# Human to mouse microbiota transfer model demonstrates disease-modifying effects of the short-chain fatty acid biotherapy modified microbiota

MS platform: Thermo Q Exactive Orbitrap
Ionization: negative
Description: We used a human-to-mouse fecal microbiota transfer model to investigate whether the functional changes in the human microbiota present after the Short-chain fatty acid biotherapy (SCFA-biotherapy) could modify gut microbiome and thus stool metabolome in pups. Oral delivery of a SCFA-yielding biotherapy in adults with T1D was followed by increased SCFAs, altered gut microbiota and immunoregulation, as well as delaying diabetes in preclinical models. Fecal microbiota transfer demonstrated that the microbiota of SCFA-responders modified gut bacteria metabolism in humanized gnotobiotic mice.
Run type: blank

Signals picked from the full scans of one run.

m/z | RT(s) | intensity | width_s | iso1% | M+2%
776.591 | 999 | 7.4e4 | 18 | - | -
359.802 | 999 | 6.9e4 | 32 | - | -
296.823 | 999 | 6.4e4 | 17 | - | -
88.040 | 999 | 5.4e4 | 7 | - | -
525.704 | 999 | 4.7e4 | 10 | - | -
244.893 | 999 | 4.5e4 | 21 | - | -
144.954 | 1000 | 1.8e5 | 63 | - | -
498.708 | 1000 | 1.8e5 | 60 | - | -
516.715 | 1000 | 1.3e5 | 30 | - | -
235.121 | 1000 | 6.0e4 | 14 | - | -
139.957 | 1000 | 5.7e4 | 33 | - | -
678.638 | 1000 | 5.4e4 | 8 | - | -
838.594 | 1000 | 5.3e4 | 6 | - | -
261.909 | 1001 | 1.8e5 | 44 | - | -
236.886 | 1001 | 1.2e5 | 43 | - | -
575.683 | 1001 | 1.1e5 | 27 | - | -
212.906 | 1001 | 9.4e4 | 26 | - | -
434.735 | 1001 | 9.1e4 | 40 | - | -
497.742 | 1001 | 8.4e4 | 17 | - | -
204.939 | 1001 | 7.8e4 | 32 | - | -
547.719 | 1001 | 7.4e4 | 13 | - | -
578.682 | 1001 | 6.7e4 | 7 | - | -
292.844 | 1001 | 5.1e4 | 7 | - | -
162.941 | 1001 | 4.1e4 | 5 | - | -
558.709 | 1002 | 1.7e5 | 86 | - | -
256.860 | 1002 | 1.4e5 | 64 | - | -
614.637 | 1002 | 1.3e5 | 35 | - | -
640.683 | 1002 | 8.2e4 | 42 | - | -
161.945 | 1002 | 6.9e4 | 68 | - | -
302.858 | 1002 | 6.1e4 | 21 | - | -
270.848 | 1002 | 5.4e4 | 7 | - | -
696.619 | 1003 | 1.3e5 | 76 | - | -
394.776 | 1003 | 1.2e5 | 35 | - | -
236.836 | 1003 | 1.2e5 | 51 | - | -
160.924 | 1003 | 1.1e5 | 7 | - | -
460.750 | 1003 | 1.1e5 | 28 | - | -
174.923 | 1003 | 9.4e4 | 37 | - | -
716.472 | 1003 | 8.2e4 | 34 | - | -
836.597 | 1003 | 7.8e4 | 16 | - | -
666.652 | 1003 | 6.9e4 | 16 | - | -
156.919 | 1003 | 5.8e4 | 44 | - | -
774.595 | 1004 | 1.1e5 | 15 | - | -
568.651 | 1004 | 9.0e4 | 31 | - | -
540.727 | 1004 | 7.3e4 | 24 | - | -
539.730 | 1004 | 7.1e4 | 31 | - | -
656.662 | 1004 | 6.3e4 | 7 | - | -
750.549 | 1004 | 6.0e4 | 7 | - | -
362.796 | 1004 | 5.1e4 | 18 | - | -
96.989 | 1005 | 1.8e5 | 58 | - | -
133.014 | 1005 | 1.4e5 | 40 | - | -
256.896 | 1005 | 1.0e5 | 42 | - | -
740.639 | 1005 | 7.7e4 | 6 | - | -
116.934 | 1005 | 5.9e4 | 25 | - | -
100.989 | 1005 | 5.3e4 | 23 | - | -
736.639 | 1006 | 1.6e5 | 45 | - | -
190.882 | 1006 | 7.8e4 | 27 | - | -
555.706 | 1006 | 6.2e4 | 19 | - | -
116.992 | 1006 | 5.1e4 | 44 | - | -
236.105 | 1007 | 1.2e5 | 102 | - | -
384.841 | 1007 | 8.0e4 | 36 | - | -
834.531 | 1007 | 7.5e4 | 13 | - | -
554.675 | 1007 | 6.2e4 | 21 | - | -
266.010 | 1007 | 5.9e4 | 22 | - | -
139.990 | 1007 | 5.6e4 | 8 | - | -
116.928 | 1007 | 4.7e4 | 10 | - | -
460.817 | 1008 | 7.3e4 | 20 | - | -
655.661 | 1008 | 6.1e4 | 5 | - | -
516.679 | 1008 | 5.4e4 | 7 | - | -
129.019 | 1008 | 4.7e4 | 7 | - | -
158.950 | 1008 | 4.4e4 | 20 | - | -
838.598 | 1008 | 4.0e4 | 7 | - | -
119.050 | 1008 | 3.9e4 | 7 | - | -
394.807 | 1008 | 5.6e4 | 19 | - | -
130.051 | 1008 | 3.6e4 | 7 | - | -
299.865 | 1009 | 1.2e5 | 36 | - | -
517.716 | 1009 | 6.6e4 | 17 | - | -
228.848 | 1009 | 6.5e4 | 23 | - | -
96.985 | 1009 | 5.7e4 | 40 | - | -
236.820 | 1009 | 5.5e4 | 6 | - | -
88.040 | 1009 | 5.4e4 | 28 | - | -
729.650 | 1009 | 3.9e4 | 7 | - | -
182.924 | 1009 | 3.8e4 | 8 | - | -
90.936 | 1010 | 9.5e4 | 61 | - | -
679.501 | 1010 | 9.3e4 | 57 | - | -
566.697 | 1010 | 9.0e4 | 14 | - | -
198.886 | 1010 | 7.1e4 | 7 | - | -
150.947 | 1010 | 6.8e4 | 64 | - | -
528.741 | 1010 | 6.3e4 | 21 | - | -
386.034 | 1010 | 4.4e4 | 12 | - | -
138.991 | 1010 | 4.0e4 | 9 | - | -
796.576 | 1011 | 8.2e4 | 27 | - | -
487.749 | 1011 | 5.8e4 | 8 | - | -
597.699 | 1011 | 5.3e4 | 25 | - | -
578.720 | 1011 | 4.9e4 | 8 | - | -
116.925 | 1011 | 4.5e4 | 14 | - | -
135.031 | 1011 | 3.8e4 | 10 | - | -
160.931 | 1012 | 1.0e5 | 8 | - | -
637.685 | 1012 | 6.9e4 | 8 | - | -
253.119 | 1012 | 5.7e4 | 19 | - | -
116.928 | 1013 | 4.8e4 | 11 | - | -
128.072 | 1013 | 4.8e4 | 6 | - | -
195.942 | 1013 | 4.6e4 | 14 | - | -
667.650 | 1013 | 4.6e4 | 17 | - | -
490.752 | 1013 | 4.3e4 | 9 | - | -
714.476 | 1014 | 1.7e5 | 104 | - | -
91.040 | 1014 | 7.1e4 | 40 | - | -
235.170 | 1014 | 5.2e4 | 144 | - | -
160.971 | 1015 | 1.8e5 | 8 | - | -
202.940 | 1015 | 1.3e5 | 31 | - | -
616.676 | 1015 | 8.2e4 | 21 | - | -
514.713 | 1015 | 8.1e4 | 35 | - | -
567.696 | 1015 | 6.0e4 | 9 | - | -
635.650 | 1015 | 5.2e4 | 14 | - | -
460.817 | 1015 | 4.9e4 | 8 | - | -
722.664 | 1016 | 6.1e4 | 36 | - | -
529.740 | 1016 | 5.8e4 | 21 | - | -
140.973 | 1016 | 5.1e4 | 27 | - | -
119.035 | 1016 | 3.7e4 | 10 | - | -
174.915 | 1017 | 1.8e5 | 86 | - | -
547.718 | 1017 | 8.8e4 | 12 | - | -
235.121 | 1017 | 5.1e4 | 24 | - | -
439.775 | 1017 | 4.3e4 | 9 | - | -
162.940 | 1017 | 3.6e4 | 53 | - | -
836.526 | 1018 | 7.6e4 | 10 | - | -
201.945 | 1018 | 4.7e4 | 23 | - | -
798.640 | 1018 | 3.8e4 | 10 | - | -
112.040 | 1018 | 3.8e4 | 38 | - | -
478.761 | 1019 | 7.9e4 | 16 | - | -
489.753 | 1019 | 6.3e4 | 24 | - | -
198.886 | 1019 | 5.2e4 | 7 | - | -
698.613 | 1019 | 5.2e4 | 24 | - | -
182.924 | 1019 | 3.8e4 | 8 | - | -
94.973 | 1019 | 3.8e4 | 12 | - | -
856.514 | 1020 | 6.4e4 | 10 | - | -
399.820 | 1020 | 6.2e4 | 11 | - | -
378.797 | 1020 | 6.1e4 | 4 | - | -
220.178 | 1020 | 4.5e4 | 14 | - | -
660.662 | 1021 | 1.0e5 | 64 | - | -
505.729 | 1021 | 5.7e4 | 7 | - | -
253.119 | 1021 | 4.7e4 | 27 | - | -
160.973 | 1023 | 1.4e5 | 27 | - | -
185.106 | 1023 | 7.5e4 | 20 | - | -
139.995 | 1023 | 5.6e4 | 22 | - | -
109.040 | 1023 | 5.4e4 | 8 | - | -
872.486 | 1023 | 5.1e4 | 10 | - | -
95.996 | 1023 | 4.4e4 | 20 | - | -
121.041 | 1023 | 4.3e4 | 79 | - | -
236.902 | 1023 | 4.3e4 | 8 | - | -
261.137 | 1023 | 6.7e4 | 68 | - | -
164.035 | 1023 | 6.3e4 | 235 | - | -
101.989 | 1023 | 5.3e4 | 14 | - | -
260.920 | 1023 | 4.3e4 | 18 | - | -
834.532 | 1023 | 3.7e4 | 9 | - | -
741.497 | 1024 | 1.3e5 | 182 | - | -
820.622 | 1024 | 7.7e4 | 13 | - | -
637.685 | 1024 | 5.5e4 | 7 | - | -
569.698 | 1024 | 4.5e4 | 26 | - | -
524.707 | 1024 | 4.1e4 | 8 | - | -
160.976 | 1025 | 9.8e4 | 7 | - | -
682.638 | 1025 | 5.4e4 | 17 | - | -
139.987 | 1025 | 5.1e4 | 10 | - | -
173.921 | 1025 | 4.1e4 | 12 | - | -
608.683 | 1026 | 5.5e4 | 17 | - | -
647.674 | 1026 | 4.7e4 | 4 | - | -
689.666 | 1026 | 4.6e4 | 8 | - | -
590.707 | 1026 | 4.5e4 | 14 | - | -
94.990 | 1026 | 4.4e4 | 47 | - | -
627.662 | 1027 | 4.6e4 | 11 | - | -
708.635 | 1027 | 4.3e4 | 19 | - | -
96.977 | 1028 | 1.7e5 | 422 | - | -
742.647 | 1028 | 5.0e4 | 25 | - | -
579.719 | 1028 | 4.8e4 | 10 | - | -
516.330 | 1028 | 4.7e4 | 81 | - | -
856.510 | 1028 | 4.1e4 | 15 | - | -
98.025 | 1028 | 3.7e4 | 42 | - | -
160.924 | 1029 | 1.2e5 | 17 | - | -
497.741 | 1029 | 8.0e4 | 20 | - | -
718.599 | 1029 | 6.2e4 | 23 | - | -
577.686 | 1029 | 4.6e4 | 20 | - | -
242.220 | 1029 | 4.5e4 | 36 | - | -
147.030 | 1029 | 4.1e4 | 118 | - | -
94.970 | 1029 | 4.0e4 | 26 | - | -
174.950 | 1029 | 3.8e4 | 26 | - | -
284.268 | 1030 | 4.7e4 | 10 | - | -
858.577 | 1030 | 4.1e4 | 10 | - | -
221.082 | 1031 | 3.7e4 | 237 | - | -
98.949 | 1032 | 6.2e4 | 9 | - | -
482.734 | 1032 | 5.6e4 | 36 | - | -
508.725 | 1032 | 4.4e4 | 9 | - | -
550.718 | 1033 | 4.4e4 | 7 | - | -
501.742 | 1033 | 4.1e4 | 9 | - | -
840.538 | 1033 | 4.0e4 | 11 | - | -
582.686 | 1034 | 5.7e4 | 37 | - | -
94.987 | 1034 | 3.9e4 | 19 | - | -
116.928 | 1034 | 3.8e4 | 8 | - | -
222.924 | 1035 | 3.6e4 | 39 | - | -
504.782 | 1036 | 7.4e4 | 26 | - | -
531.741 | 1036 | 4.8e4 | 16 | - | -
160.976 | 1036 | 4.3e4 | 9 | - | -
792.614 | 1036 | 3.9e4 | 11 | - | -
439.771 | 1036 | 3.9e4 | 22 | - | -
295.228 | 1036 | 3.7e4 | 59 | - | -
543.734 | 1036 | 3.7e4 | 9 | - | -
642.691 | 1037 | 8.1e4 | 41 | - | -
160.968 | 1037 | 6.0e4 | 13 | - | -
780.603 | 1038 | 4.7e4 | 12 | - | -
521.752 | 1038 | 4.6e4 | 7 | - | -
253.217 | 1038 | 4.0e4 | 62 | - | -
501.738 | 1039 | 4.3e4 | 13 | - | -
102.990 | 1039 | 4.5e4 | 87 | - | -
704.692 | 1040 | 3.9e4 | 14 | - | -
94.973 | 1040 | 3.6e4 | 17 | - | -
604.738 | 1041 | 5.3e4 | 33 | - | -
680.641 | 1042 | 7.1e4 | 35 | - | -
602.675 | 1042 | 4.9e4 | 27 | - | -
544.729 | 1043 | 3.6e4 | 22 | - | -
476.750 | 1043 | 3.6e4 | 16 | - | -
464.762 | 1044 | 1.3e5 | 29 | - | -
116.952 | 1044 | 1.2e5 | 18 | - | -
580.687 | 1044 | 1.1e5 | 37 | - | -
702.625 | 1044 | 5.8e4 | 26 | - | -
511.730 | 1044 | 4.3e4 | 14 | - | -
450.760 | 1044 | 3.6e4 | 28 | - | -
500.736 | 1045 | 6.9e4 | 24 | - | -
824.561 | 1045 | 3.8e4 | 22 | - | -
566.709 | 1046 | 3.8e4 | 25 | - | -
626.715 | 1046 | 3.8e4 | 17 | - | -
443.774 | 1046 | 3.7e4 | 15 | - | -
542.730 | 1047 | 8.8e4 | 25 | - | -
664.664 | 1047 | 6.7e4 | 31 | - | -
686.650 | 1048 | 5.5e4 | 22 | - | -
400.789 | 1048 | 5.5e4 | 43 | - | -
160.927 | 1048 | 3.6e4 | 9 | - | -
384.814 | 1049 | 4.6e4 | 31 | - | -
586.701 | 1049 | 4.4e4 | 29 | - | -
535.745 | 1049 | 4.0e4 | 6 | - | -
427.798 | 1049 | 3.6e4 | 23 | - | -
262.878 | 1050 | 4.3e4 | 64 | - | -
453.768 | 1050 | 4.2e4 | 13 | - | -
533.252 | 1051 | 5.5e4 | 77 | - | -
442.773 | 1052 | 1.8e5 | 35 | - | -
382.818 | 1052 | 1.6e5 | 36 | - | -
503.743 | 1052 | 4.3e4 | 22 | - | -
94.974 | 1052 | 4.1e4 | 15 | - | -
423.794 | 1052 | 3.8e4 | 14 | - | -
553.719 | 1052 | 3.7e4 | 17 | - | -
564.712 | 1053 | 1.1e5 | 28 | - | -
116.974 | 1053 | 5.4e4 | 13 | - | -
338.844 | 1054 | 7.5e4 | 71 | - | -
373.816 | 1055 | 6.5e4 | 18 | - | -
444.772 | 1055 | 4.3e4 | 36 | - | -
116.953 | 1055 | 4.0e4 | 14 | - | -
437.793 | 1055 | 3.7e4 | 21 | - | -
648.687 | 1056 | 6.2e4 | 30 | - | -
495.755 | 1056 | 4.0e4 | 19 | - | -
434.786 | 1057 | 5.6e4 | 25 | - | -
545.730 | 1057 | 4.0e4 | 23 | - | -
484.760 | 1058 | 6.8e4 | 24 | 35 | -
272.864 | 1058 | 5.4e4 | 48 | - | -
415.803 | 1058 | 4.9e4 | 27 | - | -
670.675 | 1058 | 4.8e4 | 25 | - | -
454.782 | 1058 | 3.9e4 | 28 | - | -
654.701 | 1059 | 5.1e4 | 23 | - | -
394.808 | 1059 | 3.9e4 | 18 | - | -
428.797 | 1060 | 4.3e4 | 18 | - | -
448.789 | 1061 | 1.1e5 | 26 | - | -
482.763 | 1061 | 9.0e4 | 36 | - | -
320.834 | 1061 | 8.5e4 | 25 | - | -
526.746 | 1061 | 7.4e4 | 22 | - | -
460.774 | 1061 | 5.2e4 | 35 | - | -
462.769 | 1061 | 4.6e4 | 24 | - | -
487.767 | 1061 | 3.8e4 | 32 | - | -
776.638 | 1061 | 3.7e4 | 30 | - | -
362.822 | 1062 | 6.9e4 | 33 | - | -
365.829 | 1062 | 6.4e4 | 25 | - | -
388.852 | 1062 | 4.5e4 | 34 | - | -
604.698 | 1062 | 3.9e4 | 21 | - | -
465.779 | 1062 | 3.8e4 | 18 | - | -
360.826 | 1063 | 1.8e5 | 36 | - | -
548.737 | 1063 | 1.0e5 | 26 | - | -
479.781 | 1063 | 3.9e4 | 23 | - | -
266.914 | 1063 | 3.7e4 | 59 | - | -
504.750 | 1064 | 4.1e4 | 26 | - | -
588.726 | 1064 | 3.8e4 | 20 | - | -
432.816 | 1065 | 9.4e4 | 31 | - | -
529.755 | 1065 | 4.3e4 | 19 | - | -
521.767 | 1066 | 3.7e4 | 27 | - | -
278.880 | 1067 | 1.4e5 | 54 | - | -
468.786 | 1067 | 6.9e4 | 24 | - | -
632.712 | 1067 | 6.3e4 | 24 | - | -
407.815 | 1067 | 5.9e4 | 26 | - | -
374.831 | 1067 | 4.6e4 | 33 | - | -
466.790 | 1068 | 9.1e4 | 38 | - | -
444.798 | 1068 | 7.7e4 | 53 | - | -
322.871 | 1068 | 7.4e4 | 27 | - | -
101.981 | 1068 | 4.7e4 | 61 | - | -
357.842 | 1069 | 1.0e5 | 32 | - | -
206.911 | 1069 | 6.0e4 | 53 | - | -
435.800 | 1069 | 3.8e4 | 24 | - | -
560.744 | 1069 | 3.7e4 | 19 | 52 | -
94.987 | 1069 | 3.6e4 | 21 | - | -
532.763 | 1070 | 9.7e4 | 32 | - | -
638.729 | 1070 | 4.7e4 | 42 | - | -
457.790 | 1070 | 4.4e4 | 21 | - | -
471.794 | 1070 | 4.0e4 | 23 | - | -
666.712 | 1070 | 3.7e4 | 10 | - | -
366.844 | 1072 | 1.5e5 | 41 | - | -
418.812 | 1072 | 6.1e4 | 25 | - | -
288.897 | 1072 | 4.1e4 | 31 | - | -
421.820 | 1072 | 3.6e4 | 26 | - | -
304.859 | 1073 | 1.2e5 | 33 | - | -
531.255 | 1073 | 5.6e4 | 85 | - | -
368.838 | 1073 | 4.6e4 | 30 | - | -
449.802 | 1073 | 4.3e4 | 39 | - | -
354.834 | 1074 | 4.9e4 | 27 | - | -
404.807 | 1075 | 6.3e4 | 31 | - | -
385.825 | 1075 | 5.6e4 | 31 | - | -
616.737 | 1075 | 4.8e4 | 24 | - | -
516.790 | 1076 | 8.8e4 | 42 | - | -
510.772 | 1076 | 8.4e4 | 38 | - | -
463.807 | 1076 | 4.2e4 | 29 | - | -
100.973 | 1076 | 4.0e4 | 30 | - | -
413.833 | 1076 | 3.6e4 | 34 | - | -
296.874 | 1077 | 9.8e4 | 30 | - | -
488.779 | 1077 | 4.9e4 | 55 | - | -
360.851 | 1077 | 4.8e4 | 35 | - | -
263.887 | 1077 | 4.5e4 | 52 | - | -
372.858 | 1077 | 3.8e4 | 40 | - | -
349.855 | 1078 | 1.1e5 | 30 | - | -
377.838 | 1080 | 6.5e4 | 49 | - | -
480.794 | 1080 | 5.0e4 | 33 | - | -
572.753 | 1080 | 4.1e4 | 59 | - | -
416.842 | 1081 | 9.3e4 | 35 | - | -
399.828 | 1081 | 6.7e4 | 36 | - | -
402.838 | 1081 | 6.2e4 | 29 | - | -
438.808 | 1081 | 4.9e4 | 31 | - | -
272.922 | 1081 | 4.7e4 | 49 | - | -
427.811 | 1081 | 4.4e4 | 68 | - | -
455.820 | 1081 | 3.8e4 | 26 | - | -
316.869 | 1082 | 9.4e4 | 35 | - | -
235.904 | 1083 | 1.4e5 | 43 | - | -
441.815 | 1083 | 4.2e4 | 46 | - | -
622.754 | 1083 | 4.0e4 | 30 | - | -
146.966 | 1084 | 1.5e5 | 49 | - | -
450.816 | 1084 | 1.2e5 | 44 | - | -
154.947 | 1084 | 9.8e4 | 63 | - | -
369.851 | 1084 | 7.1e4 | 39 | - | -
358.857 | 1084 | 6.7e4 | 40 | - | -
202.918 | 1084 | 6.7e4 | 39 | - | -
461.810 | 1084 | 4.2e4 | 34 | - | -
530.766 | 1084 | 3.8e4 | 39 | - | -
350.870 | 1085 | 1.4e5 | 44 | - | -
352.864 | 1085 | 6.5e4 | 28 | - | -
419.826 | 1085 | 6.2e4 | 32 | - | -
544.771 | 1085 | 4.9e4 | 27 | - | -
505.794 | 1085 | 3.8e4 | 25 | - | -
308.882 | 1086 | 9.7e4 | 36 | - | -
306.897 | 1086 | 7.8e4 | 47 | - | -
299.882 | 1086 | 7.4e4 | 22 | - | -
313.861 | 1086 | 5.5e4 | 36 | - | -
344.876 | 1086 | 4.3e4 | 17 | - | -
483.801 | 1086 | 3.6e4 | 31 | - | -
338.860 | 1087 | 8.5e4 | 32 | - | -
434.843 | 1087 | 8.4e4 | 39 | - | -
305.874 | 1087 | 7.4e4 | 33 | - | -
472.805 | 1087 | 5.2e4 | 36 | - | -
232.896 | 1087 | 4.5e4 | 44 | - | -
552.757 | 1087 | 4.1e4 | 41 | - | -
246.930 | 1088 | 1.2e5 | 50 | - | -
428.827 | 1088 | 8.0e4 | 28 | - | -
494.799 | 1088 | 7.3e4 | 33 | - | -
368.870 | 1088 | 5.3e4 | 41 | - | -
378.830 | 1088 | 4.9e4 | 52 | - | -
333.881 | 1088 | 4.4e4 | 27 | - | -
258.909 | 1088 | 4.0e4 | 25 | - | -
352.894 | 1088 | 3.9e4 | 37 | - | -
380.847 | 1089 | 5.3e4 | 33 | - | -
391.841 | 1089 | 5.2e4 | 28 | - | -
422.835 | 1089 | 4.6e4 | 34 | - | -
513.780 | 1089 | 3.8e4 | 42 | - | -
250.921 | 1089 | 3.7e4 | 20 | - | -
500.816 | 1090 | 6.4e4 | 33 | - | -
293.865 | 1090 | 5.6e4 | 33 | - | -
394.850 | 1091 | 1.6e5 | 42 | - | -
198.106 | 1091 | 1.6e5 | 17 | - | -
294.904 | 1091 | 1.0e5 | 44 | - | -
361.865 | 1091 | 5.8e4 | 34 | - | -
255.901 | 1092 | 1.1e5 | 43 | - | -
173.957 | 1092 | 6.3e4 | 50 | - | -
362.854 | 1092 | 6.2e4 | 46 | - | -
300.894 | 1092 | 6.0e4 | 32 | - | -
297.886 | 1092 | 4.7e4 | 44 | - | -
346.877 | 1092 | 4.7e4 | 40 | - | -
437.809 | 1092 | 3.9e4 | 36 | - | -
288.885 | 1093 | 1.5e5 | 37 | - | -
346.846 | 1093 | 1.0e5 | 57 | - | -
341.868 | 1093 | 9.7e4 | 34 | - | -
334.896 | 1093 | 9.7e4 | 39 | - | -
388.832 | 1093 | 8.8e4 | 46 | - | -
247.912 | 1093 | 8.8e4 | 35 | - | -
